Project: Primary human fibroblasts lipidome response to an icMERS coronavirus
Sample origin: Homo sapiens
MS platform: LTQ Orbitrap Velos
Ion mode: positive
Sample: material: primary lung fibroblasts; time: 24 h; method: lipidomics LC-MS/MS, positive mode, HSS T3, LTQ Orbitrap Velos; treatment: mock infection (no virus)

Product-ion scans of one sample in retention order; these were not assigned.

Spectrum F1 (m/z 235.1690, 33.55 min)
        mz   Relative
  218.9506        315
  218.0586        568
  217.1478       3991
  207.0533        690
  193.0592       1361
  179.1839       2805
  175.1106       1590
  165.1833        363
  163.1949        442
  151.0995        482
  147.1153        581
  134.9795       1188
  118.0651       9999
  117.0284        495
   94.9722        357

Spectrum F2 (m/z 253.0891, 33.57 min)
        mz   Relative
  235.2419       9999
  217.2267       3430
  211.0568       3537
  196.9878       1482
  195.1761       3591
  190.1734        814
  175.0774       1130
  165.1973        399
  139.1332        633
   99.9964        414

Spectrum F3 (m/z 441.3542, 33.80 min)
        mz   Relative
  433.4514       1348
  422.8073        970
  405.8078        761
  399.2114        693
  397.3367       1278
  396.4027       1656
  395.4731       1709
  385.3722       9999
  384.3722        890
  383.1951        759
  382.3864       1607
  381.3392       2822
  367.3246       1512
  357.3590       1352
  355.3357        988
  339.3887       2566
  329.3009       1150
  318.9009        765
  315.3173       1352
  235.1933        835
  233.2161        862
  203.1843        681

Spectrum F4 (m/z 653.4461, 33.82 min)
        mz   Relative
  644.2162       3455
  636.6344       5679
  635.5837       9999
  634.9714       2539
  627.4088       1571
  620.9257       3857
  611.4220       4043
  593.6355       4786
  577.3677       2926
  572.5896       1948
  510.8838       2110
  509.3390       1666
  482.5071       1522
  409.1941       1660
  399.2964       1477
  370.3255       1614
  369.2796       9741
  368.4156       3310
  329.2675       4056
  313.1020       1430
  226.8401       1872
  216.1879       1699

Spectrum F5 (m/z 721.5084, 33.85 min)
        mz   Relative
  661.7223        520
  531.5706        571
  330.2461       6103
  329.2422       8651
  315.6715        455
  300.0219        498
  249.7299        501
  207.2442        445
  189.9818        549
  184.0732       9999
  107.9664        803
   94.0158        460

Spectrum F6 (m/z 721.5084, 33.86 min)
        mz   Relative
  704.4644        659
  703.7798        551
  703.0397        504
  678.4263        361
  663.6509        616
  661.8412        302
  646.5922        329
  637.5841       1578
  636.5345       9999
  635.6394        781
  633.6783        340
  597.6490        324
  579.4312        752
  533.4619        377
  489.5261        309
  437.3345        437
  415.2471       1034
  413.2986        302
  330.2928        597
  329.2979        310
  184.0011       1484

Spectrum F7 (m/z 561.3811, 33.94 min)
        mz   Relative
  553.5411       1161
  544.4551       5229
  543.5576       9999
  531.6066       1698
  529.8112       1634
  526.3474       4099
  519.1194       1161
  516.4866       2135
  505.4404       1990
  503.4927       2807
  501.5214       5942
  491.4786       1251
  485.3635       2079
  483.3672       1164
  477.2184       1416
  476.2746       3020
  475.4748       1576
  444.3997       1550
  429.2505       1593
  427.7740       1813
  414.4407       1786
  237.2824       2035

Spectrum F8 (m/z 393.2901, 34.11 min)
        mz   Relative
  376.3714       4582
  375.3462       9999
  357.3623       1120
  351.3929       1190
  337.3683       1996
  335.3698       2588
  326.9123        551
  319.1906        606
  281.1468       8969
  280.1395       3549
  279.1285        571
  239.1430        700
  169.0521       1142
  167.0185        827
  165.1516        959
  151.0683       2808
  150.0703       3179
  148.9862       3468
  114.9024        699
  114.1363        972
  113.0937       2156
   71.0171        650

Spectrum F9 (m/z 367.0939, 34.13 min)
        mz   Relative
  349.2428       6806
  340.1078       3527
  331.3408       1612
  325.2407        428
  323.0499        516
  321.7439        505
  311.2915        726
  308.9629       9999
  307.2311       1229
  255.1526        637
  251.2172        528
  249.1680        471
  237.1257        328
  223.1187        389
  209.1205        339
  177.1602        352
  167.0865        629
  165.1353        501
  125.0562        703
  123.1152        483
  111.0341        319
   99.0656        341

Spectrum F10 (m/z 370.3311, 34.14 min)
        mz   Relative
  370.3340       9999
  352.3218       2910
  340.3577       1072
  334.3103       3227
  328.3208       7582
  323.3307       1016
  305.3201       1027
  179.1790        622
  151.1473        546
  141.1282        926
  137.1328       1099
  128.9535        795
  127.1116       1496
  125.1324        825
  123.1167       2098
  113.0959       1404
  111.1165       2705
  109.1009       3659
   99.0802        954
   97.1009       6049
   95.0852       4177
   93.0698        512

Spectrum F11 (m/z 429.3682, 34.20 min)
        mz   Relative
  412.4235       2849
  411.4802       8622
  410.3952       1058
  401.8813       2298
  388.2791       1531
  387.3213       1628
  385.1684       1155
  370.9603       4404
  369.2753       2639
  360.1234        970
  359.0679       1562
  355.1248       1237
  344.2177       1187
  342.1117       2348
  341.0094       9999
  318.9334       9501
  317.3044       1334
  311.3481       5117
  310.3025       1139
  297.2141       1283
  271.2298       1125
  209.0678       1423

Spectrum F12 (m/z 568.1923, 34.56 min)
        mz   Relative
  551.4855       5151
  550.6149       3913
  549.8094       2069
  533.5533        688
  523.4724        655
  519.3026       9999
  517.9029        613
  511.6767        763
  510.7542        818
  508.4255        997
  507.5497       1781
  505.6761       2106
  504.7167        669
  486.2484       1459
  483.2022       1169
  466.3029        662
  449.4863        697
  379.4473        876
  371.1363       4450
  369.3301        633
  338.1880        485
  311.3650        464

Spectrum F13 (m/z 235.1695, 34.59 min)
        mz   Relative
  218.1723       1439
  217.2208       2832
  193.0440        725
  179.1499       1821
  165.1192        437
  149.0029        554
  139.0097        372
  128.9420       1031
  118.1038       9999
  113.0286        630

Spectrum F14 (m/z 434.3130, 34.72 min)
        mz   Relative
  425.9177       1255
  418.0019        799
  417.3157       9097
  416.4655       9999
  393.3177       1126
  391.1007       1481
  389.3231       2473
  388.3848       1098
  377.4396       2184
  376.3987       3910
  374.9901       3230
  369.4311       1101
  349.9975       1034
  349.1318       1439
  331.3808       1473
  324.9576       3129
  322.9962       6307
  320.9671       2110
  273.1798        828
  209.0066        994
  156.9254        892
  138.0369        811

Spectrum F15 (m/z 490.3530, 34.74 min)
        mz   Relative
  482.0785        549
  473.3903       9999
  472.4479       4487
  471.5624        650
  462.2402        371
  455.4748       2722
  454.7381        333
  446.3886        343
  434.2535        467
  432.3478       1256
  431.1050        407
  430.3792        574
  417.0728        986
  416.1216        310
  406.2354        335
  405.0369        550
  402.7228        341
  329.2256       1196
  251.2499        367
  219.1101        354
  208.1775        336
  151.1413        925

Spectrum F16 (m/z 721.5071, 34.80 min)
        mz   Relative
  703.4191       3624
  695.2185       2233
  677.0972       3371
  663.8511       3926
  662.9424       3070
  661.5005       2449
  660.5364       1846
  655.1534       1593
  648.1041       2048
  636.6159       4987
  624.5394       1901
  606.6282       5327
  597.8145       1807
  577.5969       1639
  573.6049       2805
  562.5086       2850
  503.3964       1628
  450.4420       2518
  335.3036       2204
  267.2228       1689
  184.9368       1651
  183.9701       9999

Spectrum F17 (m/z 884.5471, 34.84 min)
        mz   Relative
  866.3102       3557
  863.0087       1302
  844.6996       1137
  841.8504       3965
  840.5522       2669
  833.7833       2659
  826.5511       1465
  824.2520       2432
  799.6108       9999
  798.7411       7135
  797.6657       7012
  736.7050       1176
  701.6797       1752
  662.8448       1137
  602.2056       5151
  586.3066       1374
  552.3682       1436
  453.7513       2165
  436.4230       1797
  359.4259       1644
  357.2516       1971
  227.1595       7427

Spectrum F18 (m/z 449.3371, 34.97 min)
        mz   Relative
  441.0055        423
  432.9176       2007
  431.3179       9999
  421.5104        442
  413.4380        814
  407.3881       1269
  405.3515        936
  404.4038        975
  393.1133        525
  391.4517        431
  389.3489       2658
  376.3720        794
  375.2794        613
  363.9785        633
  361.3553        465
  349.3755        511
  305.2637        549
  290.0252        404
  275.2482        612
  237.1620        573
  123.1134        466
  111.0372        429

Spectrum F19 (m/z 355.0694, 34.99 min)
        mz   Relative
  339.1473        890
  338.2264        630
  337.2951       3961
  327.3503       2107
  325.2219        792
  312.3881        751
  309.3300        370
  299.2542       1623
  297.2351        518
  295.3042       1256
  285.0838       5017
  281.1643        560
  271.2173        478
  270.2770        886
  269.0744        647
  266.9891       9999
  254.2394        367
  243.2450        618
  242.2152        502
  229.2147        405
  170.1033        357
  111.0960        540

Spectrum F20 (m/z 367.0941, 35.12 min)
        mz   Relative
  323.3322       4127
  309.3144       6140
  288.8861       4767
  286.0158       3739
  278.8227       5090
  215.8224       3565
  207.8306       4297
  189.1640       4344
  180.1307       4270
  149.1318       7825
  128.9534       8728
  123.1169       5615
  111.1164       9660
  109.1010       9999
   97.1010       6412

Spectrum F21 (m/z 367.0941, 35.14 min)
        mz   Relative
  349.4056       5395
  348.2079        394
  340.0902       2409
  335.3787        350
  331.3527        706
  323.6776        621
  322.3557        373
  311.3502        392
  309.0196       9999
  307.1615        843
  296.3560        489
  293.2849        468
  291.3009        804
  283.2050        324
  281.8705        537
  265.2811        704
  181.1865        583
  179.1795        407
  175.0935        370
  151.1398        327
  137.1232        630
  123.0607        604

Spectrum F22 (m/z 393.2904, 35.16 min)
        mz   Relative
  384.4007        601
  376.3807       8295
  375.4644       9999
  357.3299       1121
  335.3596       2573
  333.3819       1299
  324.7021        527
  309.0936        950
  281.2695       4245
  280.2096       2232
  263.1968       1039
  261.2704        738
  221.2289        396
  169.1171        545
  168.1430        580
  167.0685       1455
  151.0473       1997
  150.0675       4506
  149.0052       3047
  137.1608        514
  125.0228        434
  114.1123        486

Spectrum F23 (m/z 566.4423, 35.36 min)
        mz   Relative
  549.5836       3115
  548.4908       3159
  531.5009        496
  530.5580        788
  523.8947        650
  522.6362        370
  521.5520        647
  511.4552        343
  508.5153        619
  507.6011        778
  506.3926        526
  482.1175        461
  481.1918        993
  478.2180        357
  429.4432        351
  394.2864        541
  369.3723       9999
  368.7435        538
  364.3051        318
  184.0427        661

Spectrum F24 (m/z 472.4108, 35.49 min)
        mz   Relative
  455.4291       9999
  454.3939       3562
  430.8335       1001
  429.1613       1001
  427.5198        735
  417.3147       9184
  416.4094        749
  415.2329       2644
  414.1561       2578
  413.2237       1991
  409.2901        821
  399.4323       1788
  394.1724       1072
  388.0833        863
  387.2347       1058
  386.3033        907
  375.4010        771
  333.3341        760
  329.3308        878
  324.3192        910
  260.2688        669
  249.0732        680

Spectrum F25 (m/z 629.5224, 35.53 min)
        mz   Relative
  629.5222       9999
  614.4997        179
  543.4610        725
  517.3970       3257
  500.4041        101
  487.3987        223
  475.3995        726
  461.3332        226
  431.3365       1695
  363.2741        154

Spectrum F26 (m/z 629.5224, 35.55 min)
        mz   Relative
  543.4841       1712
  518.4227        609
  517.4481       9999
  487.4405        763
  475.3997        698
  461.3742        526
  431.3814       2069
  364.3863        359

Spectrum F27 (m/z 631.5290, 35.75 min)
        mz   Relative
  631.5288       9999
  616.5042        143
  615.5089         73
  558.4807        125
  557.4716         91
  545.4678        387
  544.4664        334
  519.4028       1546
  518.3997       1671
  517.3974        354
  502.4189         68
  489.4074        134
  488.4053        114
  477.4059        406
  476.4022        900
  475.3982        255
  462.3387        138
  433.3425        573
  432.3394        850
  431.3364        317
  364.2788        138
  140.1074         75

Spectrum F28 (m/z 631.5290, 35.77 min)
        mz   Relative
  613.5481        322
  545.4691       1634
  544.4947       1114
  519.4507       9999
  518.4550       8310
  517.4688       1356
  489.4314        792
  488.5252        545
  477.5512        537
  476.4286       1221
  475.4695        441
  462.4391        446
  433.3530       1256
  432.3532       1665
  431.4890        500
  365.3236        388

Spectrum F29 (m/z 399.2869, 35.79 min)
        mz   Relative
  382.4247        978
  381.3143       3474
  363.4382        518
  343.2846        480
  339.3701        353
  313.9202        542
  299.2284       9999
  273.2064        890
  269.1946        410
  255.2319       2479
  199.1192       1711
  171.1815        388
  128.9896        329

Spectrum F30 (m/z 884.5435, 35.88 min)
        mz   Relative
  867.8335       9159
  866.7226       7828
  859.6401       2381
  853.2228       3996
  841.5880       3124
  824.0401       2130
  799.7403       9485
  797.6536       9999
  794.6539       1927
  782.6660       3091
  744.5576       4684
  730.0339       2585
  719.5522       2171
  715.4548       3009
  699.6997       3175
  636.6229       1899
  587.2767       3004
  583.5181       2937
  581.5987       1871
  549.6793       2282
  547.3185       3060
  394.0966       3295

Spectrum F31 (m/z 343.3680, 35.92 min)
        mz   Relative
  325.3575       6601
  323.8429        842
  313.1784       1670
  301.1792       1322
  294.0244        596
  284.2238       1506
  283.2730       2954
  275.1060        732
  260.9858       1389
  255.2689       1390
  243.1590        587
  240.9203        691
  240.2603       9999
  231.2221       2059
  229.1023        880
  222.2590        837
  217.1690       1388
  211.0957       2256
  203.1350       1297
  181.1003        857
  169.1844        754
  131.0144       1039

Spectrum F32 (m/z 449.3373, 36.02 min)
        mz   Relative
  433.2592       1006
  432.3845       1537
  431.4358       9999
  419.4824        653
  417.3857        478
  413.2744        787
  404.1526       1294
  393.1734        785
  391.0669       1527
  390.0891        823
  389.2982       2993
  385.3636        487
  364.1819        895
  349.2484        634
  309.3035        589
  291.2309        453
  239.1779        471
  233.2184        506
  181.0355        576
  135.0365        752
  125.0802        459
  123.0316        794

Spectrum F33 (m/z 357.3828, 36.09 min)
        mz   Relative
  349.2719        912
  342.0872        534
  340.3949       9999
  329.3873       2223
  323.3473        448
  322.3212        687
  311.3799        863
  298.3675        531
  283.2862       2160
  273.0641       1697
  269.2009        901
  257.1703        789
  236.2132        594
  230.9283        500
  229.2241       1153
  225.1934        521
  220.1626        535
  209.1813       1209
  180.0718        962
  163.1681        474
  148.9749        834
  128.9868        547

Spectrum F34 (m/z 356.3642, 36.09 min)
        mz   Relative
  339.3255       9999
  338.3426       4388
  323.1418        605
  303.1799        645
  296.2428        738
  295.2973       1867
  286.0090       1635
  285.0098       1200
  267.9994        881
  242.9698        670
  225.2242        765
  201.1883        712
  144.9276        874
  128.9538       1991
   95.0851       1464
   92.9455        622

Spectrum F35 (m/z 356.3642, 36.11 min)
        mz   Relative
  328.3724       5341
  321.2178       2189
  312.0103       1406
  297.2150       3313
  295.3588       9999
  294.1570       3405
  285.9282       1237
  282.0056       2290
  274.9203       1054
  271.7670       1825
  268.9855       2700
  268.1028       3127
  267.0876       4260
  237.7421       2568
  233.1747       1504
  219.0259       4394
  212.2497       1212
  204.7582       1467
  200.0990       3274
  187.9464       2278
  103.9903       6147
  102.9210       1409

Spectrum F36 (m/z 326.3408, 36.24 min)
        mz   Relative
  310.3201        976
  309.2872       2022
  291.2679        434
  285.1410        943
  284.3445       3296
  281.1509       1236
  279.9026        622
  269.2906        564
  267.0430       2251
  266.0875       2392
  258.3076        424
  250.9456       9999
  244.0034        735
  240.1974       1092
  224.1489        593
  200.7911        442
  183.1109        701
  177.1528        431
  174.9935       1337
  132.9966        384
  132.1567       1632
   89.0135        425

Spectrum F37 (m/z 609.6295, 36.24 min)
        mz   Relative
  357.7672        597
  355.0699       9999
  345.9117        586
  299.0655        881
  285.0098        782
  281.0513       1152
  276.9582        547
  232.0695        594
  221.0850       2154
  178.1979        690
  156.8983        570
  123.0631        681
   91.9773        514

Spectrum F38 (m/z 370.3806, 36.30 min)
        mz   Relative
  355.1341       1158
  353.4260       1052
  352.3795       9999
  335.3727        834
  334.3391        646
  328.1880        344
  323.3547        355
  311.2611        569
  286.1987        348

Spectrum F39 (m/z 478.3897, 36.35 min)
        mz   Relative
  469.4114       1119
  461.5133       6596
  460.4825       9999
  446.4327        872
  443.4081        784
  442.5350        863
  435.2254        749
  433.5105       2272
  432.7695        762
  423.4625        902
  420.2267       1525
  419.4059       2658
  418.4269       3208
  405.4286        888
  393.1808       1626
  391.4121       1479
  385.4479        820
  360.2032        918
  353.3967       1097
  291.3607       1389
  197.1932        843
  191.0826        970

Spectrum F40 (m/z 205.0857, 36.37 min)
        mz   Relative
  187.1787       2558
  182.0967        793
  177.1849        461
  175.1791       1094
  164.0324       9999
  162.9901       4118
  149.1221       5200
  145.0315       5239
  121.1172       1918

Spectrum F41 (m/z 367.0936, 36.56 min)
        mz   Relative
  349.3437       9809
  348.6891       1062
  340.0285       3510
  331.3795       3347
  311.2501       1203
  310.3112        886
  308.9859       9999
  283.2975        967
  282.2305        637
  268.2569        522
  241.2176        536
  226.1372        524
  191.1174       1117
  179.2224        660
  167.0451        614
  149.1607        591
  139.0954        565
  125.0640        877
  123.0385        925
  111.0934        602
  109.0685        822
   95.1023        602

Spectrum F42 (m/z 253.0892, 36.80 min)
        mz   Relative
  235.8742        355
  235.2160       9999
  217.2668       1064
  211.0804       2583
  208.9507        360
  197.1312        568
  195.0889       2566
  194.2005        316
  193.1867       1692
  183.2379        441
  177.1875        495
  175.0609       1039
  165.1146        655
  151.0186        542
  143.1160        372
  128.9812        929
  125.0810        364
  122.0660        338
  111.1382        665

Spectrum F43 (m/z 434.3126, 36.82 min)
        mz   Relative
  425.9369       1001
  417.4115       4108
  416.4575       9999
  415.0976        735
  399.3905        911
  391.1654        744
  390.2872       1312
  377.4285        572
  376.3890        852
  374.3141       1805
  371.9935        781
  367.3188       1110
  349.1276       1406
  324.8666       2024
  322.9531       7919
  322.1921        791
  320.9709       3501
  304.3315       1147
  227.1013        599
  211.0024        734
  121.1303        696
   99.1007        696

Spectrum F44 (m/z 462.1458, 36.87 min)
        mz   Relative
  445.8597        533
  444.9818       9999
  443.4010       1106
  426.3638        307
  413.3938        529
  405.4643        339
  404.6927        610
  402.7596        959
  399.2746        322
  389.3688        320
  378.1409        638
  376.9847       1127
  375.2608        825
  308.1921        397
  276.1966        300

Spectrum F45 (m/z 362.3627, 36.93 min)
        mz   Relative
  345.4033       9999
  344.2234       2661
  321.3431       1058
  320.3905       1233
  307.2754       1528
  306.2784        989
  304.2434       1418
  302.2483       1852
  295.3319       1760
  279.1767        870
  275.2624        876
  274.1165       1158
  257.1813        980
  243.2115        898
  241.2242        799
  217.2431       1374
  206.8267        762
  192.1001       1244
  165.0107       1044
  137.8361        788
  133.1461       1202
  123.0737       1067

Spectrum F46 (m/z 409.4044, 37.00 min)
        mz   Relative
  392.3624        811
  391.3900       9999
  353.3280        730
  351.9572        520
  349.6934        842
  348.7846        368
  343.3543       1174
  325.2175        483
  297.2086        612
  293.2590        461
  277.2503        434
  267.2797        404
  237.1809        543
  207.0802        632
  179.1268        563
  165.0307       1008
  151.0100        715
  125.1564        431
  123.0985        997
  111.1014        796
  109.1265        440
   95.0395        393

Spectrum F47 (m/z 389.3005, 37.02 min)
        mz   Relative
  372.3187       5031
  371.3997       9999
  354.4100       2860
  345.3217        569
  333.4032        541
  331.6527        936
  331.0326        597
  327.0959        771
  305.9268        484
  304.9552        708
  279.1587        832
  259.1645        479
  258.3056        833
  246.9958        496
  246.2681        517
  245.2476        597
  203.2485        339
  167.0180        408
  149.1055        474
  137.1670        639
  135.0954        434
  123.1271        705

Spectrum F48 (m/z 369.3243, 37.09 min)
        mz   Relative
  369.3235       9999
  351.3447       2507
  327.0764        263
  324.3236        288
  180.1515         98
  172.7958         91
  146.1463         91
  140.9278         93
  130.9688         86
  128.9532        178
  112.0758        186

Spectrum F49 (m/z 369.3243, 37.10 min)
        mz   Relative
  352.3771        377
  351.4001       9999
  341.3175        359
  327.2176        683
  311.2254        476
  309.2892        518
  295.2510        655
  287.1426        468
  281.1329        335
  257.2505        343
  137.1236        328

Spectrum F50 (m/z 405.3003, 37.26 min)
        mz   Relative
  388.2878       1909
  387.3393       9999
  373.3934       1252
  363.2736        648
  361.1632        742
  359.3661       1405
  347.2937        706
  345.9938       1232
  331.3578        651
  289.3097       2477
  275.2165       3818
  247.2220       4289
  221.1602        656
  203.0595        733
  163.1752        665
  149.0028       5507
  141.0133       2895
  127.1570        858
  123.0002        736
  113.1100       1345
   99.0739       1816
   85.0785       1135

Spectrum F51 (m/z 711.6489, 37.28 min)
        mz   Relative
  702.6420       4287
  694.5702       5730
  693.3943       9756
  676.3560       6212
  668.1042       5213
  667.3019       5512
  666.4836       9016
  653.6930       9999
  652.5393       6204
  651.5737       6812
  648.3896       4347
  627.3188       7356
  626.2123       4552
  621.9682       5878
  613.5355       9286
  593.7994       5534
  592.1469       5643
  587.5849       5339
  497.5662       3947
  476.3433       8208
  455.4475       5065
  341.3168       5199

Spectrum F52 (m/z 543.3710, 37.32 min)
        mz   Relative
  534.8708        808
  526.4388       9999
  525.5263       7387
  508.4533       3576
  507.4772       1318
  500.0623        962
  499.3380        646
  498.4325       1009
  496.3146       1559
  487.4854       1352
  483.5491       2268
  481.3295       1153
  469.2964        800
  459.1911       1037
  458.1875       1737
  413.2564        831
  399.1394        680
  397.2476        693
  375.3815        763
  356.2929       1232
  325.2397        676
  285.2156        745

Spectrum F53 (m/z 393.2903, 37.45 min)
        mz   Relative
  385.2327       1300
  376.4000       1615
  375.4243       9999
  337.4174        772
  335.3898       1235
  334.1877        445
  333.3065        550
  309.3026       1005
  281.1996       2641
  280.2924       1037
  279.3070        558
  277.1862       2573
  271.1628        501
  203.2491        496
  193.0870        472
  165.1382        808
  151.0621       1642
  149.9410       2756
  148.9975       2210
  137.1310        593
  123.1367        854
  113.1261        465

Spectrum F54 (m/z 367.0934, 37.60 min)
        mz   Relative
  349.3635       7250
  348.3021       1233
  340.0732       4123
  339.3407        946
  335.3998        729
  331.2726       2118
  325.2910        656
  321.3839       1055
  311.3401        833
  309.0424       9999
  307.2747        635
  279.2838        632
  269.2929        579
  226.0100        601
  213.0899        823
  205.2456        544
  191.1516       1461
  153.1991        666
  149.0652        700
  123.1607        790
  111.1134        597
   96.9995        669

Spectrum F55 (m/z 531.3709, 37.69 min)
        mz   Relative
  522.3070       1125
  513.6157       9999
  512.8239       2811
  505.2318       2306
  496.5576       2216
  495.7436       3061
  486.5222       1235
  474.3040       1571
  471.4242       3691
  457.3973       2388
  449.4449       2546
  446.0956       2178
  441.2996       1201
  435.4276       1405
  431.5149        988
  415.7080       2881
  413.4078       1879
  385.3538       1062
  341.8773       1393
  268.1726        942
  251.2557        991
  219.1930       1028

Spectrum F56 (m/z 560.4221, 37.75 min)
        mz   Relative
  543.4279       4855
  542.6421       9999
  541.4896       2827
  535.2141        989
  525.5562       2859
  524.8710       1948
  520.4221       1401
  516.2151       1031
  515.4613       4218
  504.5766       2359
  502.4875       3195
  501.5509       4282
  500.4052       1214
  497.2952       1229
  475.5425       2646
  473.4849       3435
  448.5099       2145
  426.4191       1273
  409.1595       1113
  403.3731       1083
  387.4232       1078
  263.1982       1148

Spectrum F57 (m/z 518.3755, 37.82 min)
        mz   Relative
  473.3170       4882
  417.2550       9999
  361.1921       6552

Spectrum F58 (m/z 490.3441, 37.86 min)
        mz   Relative
  473.4249       2981
  472.5526       9999
  455.3396       2412
  454.5287       2774
  446.1615       1323
  445.4377       1721
  437.3458        808
  434.4280        934
  433.1683        752
  431.4237       1293
  430.2975       2781
  419.3051       1078
  406.3354       1289
  405.2499       3514
  403.2420       1139
  402.1197       1169
  393.0958        890
  371.3455       1487
  335.3649        855
  285.2614       1257
  273.2163       1130
  205.2426       1145

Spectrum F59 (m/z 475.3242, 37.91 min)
        mz   Relative
  475.3241       2147
  419.2614       8993
  418.2578       2595
  363.1987       9999
  362.1959       6874
  361.1921       1181
  307.1357        312
  306.1324        353

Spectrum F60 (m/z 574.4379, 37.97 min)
        mz   Relative
  565.4766       1289
  557.5454       5946
  556.6268       9999
  552.3405       1036
  539.6052       1468
  529.6296       3414
  528.4739       1724
  518.5734       2779
  516.5699       3420
  515.9665       2057
  514.6979       1014
  501.6759        944
  490.3602       1112
  489.3915       9185
  487.3197       1698
  475.5195       1894
  470.5452       1593
  421.3742       1875
  301.2430       1210
  298.1883       1228
  268.9112        957
  191.2037       1050

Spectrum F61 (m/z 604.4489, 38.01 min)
        mz   Relative
  587.4305       2236
  586.4258       1983
  574.2463        344
  561.3721        335
  546.0481        568
  544.6426        341
  540.9187        386
  519.0825       1160
  492.4325        752
  474.5114        344
  473.4781       1064
  265.3339        359
  221.2430        402
  132.0360       9999

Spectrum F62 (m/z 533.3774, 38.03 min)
        mz   Relative
  527.5594        651
  525.0693       1648
  522.5140        580
  516.4930       1093
  515.6299       5717
  501.4539        718
  497.2558        418
  488.8750        590
  475.5802       1280
  474.4088       4670
  473.4822       9999
  461.5352        356
  459.4943        559
  451.3873        790
  418.1238       1166
  407.3981        754
  405.3576        330
  311.1537        709
  287.2461        383
  249.1926        337
  237.1725        573
  180.9962        745

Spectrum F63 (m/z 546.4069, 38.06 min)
        mz   Relative
  537.8463       1006
  529.5640       8554
  528.5732       2639
  527.7062        624
  524.0898        528
  514.5346        532
  505.4119        508
  504.2909        354
  502.3373        402
  501.4814        382
  488.4515        481
  487.6753        382
  486.5116       1406
  473.3293       9999
  469.5123        482
  462.2231        627
  460.6902        736
  394.2720        472
  377.3954        715
  372.2749        360
  362.2119        452
  155.1506        633
